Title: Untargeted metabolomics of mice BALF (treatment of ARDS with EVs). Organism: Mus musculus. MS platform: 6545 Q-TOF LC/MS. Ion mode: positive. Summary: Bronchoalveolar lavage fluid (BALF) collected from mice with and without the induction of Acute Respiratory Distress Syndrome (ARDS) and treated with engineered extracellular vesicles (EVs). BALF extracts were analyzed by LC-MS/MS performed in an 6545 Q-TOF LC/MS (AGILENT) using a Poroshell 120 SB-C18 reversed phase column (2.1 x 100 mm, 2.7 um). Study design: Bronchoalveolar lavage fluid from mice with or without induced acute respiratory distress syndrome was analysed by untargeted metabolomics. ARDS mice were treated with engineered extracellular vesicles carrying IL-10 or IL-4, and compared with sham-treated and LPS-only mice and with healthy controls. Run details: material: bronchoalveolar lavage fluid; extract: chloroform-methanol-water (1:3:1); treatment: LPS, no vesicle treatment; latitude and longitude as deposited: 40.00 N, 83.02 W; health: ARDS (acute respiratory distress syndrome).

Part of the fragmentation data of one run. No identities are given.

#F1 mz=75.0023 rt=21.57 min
strong (>30%): 75.003
medium (5-30%): 57.033 72.936
weak (<5%): 54.893

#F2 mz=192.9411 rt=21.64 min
strong (>30%): 192.941
medium (5-30%): 174.937 174.974 146.942 146.981 174.998 160.949 184.930
weak (<5%): 56.940 165.944 176.964 160.980 106.948 174.888 175.042 55.934 122.948 168.116

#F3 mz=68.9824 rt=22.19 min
strong (>30%): 50.963 58.969 68.982
weak (<5%): 59.004

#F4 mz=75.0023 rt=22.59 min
strong (>30%): 75.002 65.978
medium (5-30%): 61.088 56.963 58.933
weak (<5%): 57.015 66.012

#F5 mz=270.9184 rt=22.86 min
strong (>30%): 270.919
medium (5-30%): 252.945 55.054 252.904 243.911 220.859 253.862
weak (<5%): 243.876 265.883 207.179 196.939 182.121 253.021

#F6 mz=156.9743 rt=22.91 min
strong (>30%): 156.974 138.965
medium (5-30%): 139.015 147.944 96.992
weak (<5%): 148.937 97.084 138.907 124.924 74.931 129.953 134.134 64.996 147.969 140.030

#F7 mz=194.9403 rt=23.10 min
strong (>30%): 84.960
medium (5-30%): 176.959 86.954 138.963 176.894 122.948 156.958 104.956 77.039 120.956 150.965 122.964 134.922 167.894
weak (<5%): 136.045 163.001 137.985

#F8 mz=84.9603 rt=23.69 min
strong (>30%): 84.960
medium (5-30%): 56.963

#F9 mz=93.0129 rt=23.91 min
strong (>30%): 93.013
medium (5-30%): 75.001 74.930 63.001
weak (<5%): 60.986 84.960 90.997

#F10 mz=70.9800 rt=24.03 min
strong (>30%): 70.980 56.965
medium (5-30%): 68.964
weak (<5%): 59.390 69.426 51.541

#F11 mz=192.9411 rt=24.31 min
strong (>30%): 192.941
medium (5-30%): 174.985 146.976 169.925 84.959 182.932
weak (<5%): 98.934 156.953 160.988 146.998 146.935 160.927

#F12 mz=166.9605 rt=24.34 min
strong (>30%): 120.953 84.959 106.974 104.958 138.965
medium (5-30%): 121.012 130.911 148.958 119.008 95.005 75.001 122.966 166.959 130.964 88.950 135.018 121.952 148.899 93.011 116.976 102.943
weak (<5%): 70.978 57.937 149.010 92.948 86.934 121.055 136.992

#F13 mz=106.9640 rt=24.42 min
strong (>30%): 88.954 75.002 60.985 59.006
medium (5-30%): 70.980 58.969 89.018 77.019 97.956 78.984 88.979 78.997 98.994 74.933 70.998 69.981
weak (<5%): 89.042 60.957 56.963 75.033

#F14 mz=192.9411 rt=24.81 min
strong (>30%): 84.961
medium (5-30%): 192.941 100.933 128.967 98.973 102.948 100.992 121.020 146.952 158.906 148.952 150.064 132.919 146.935 52.940 156.954
weak (<5%): 142.950 120.078 118.937 175.002 80.946 174.970
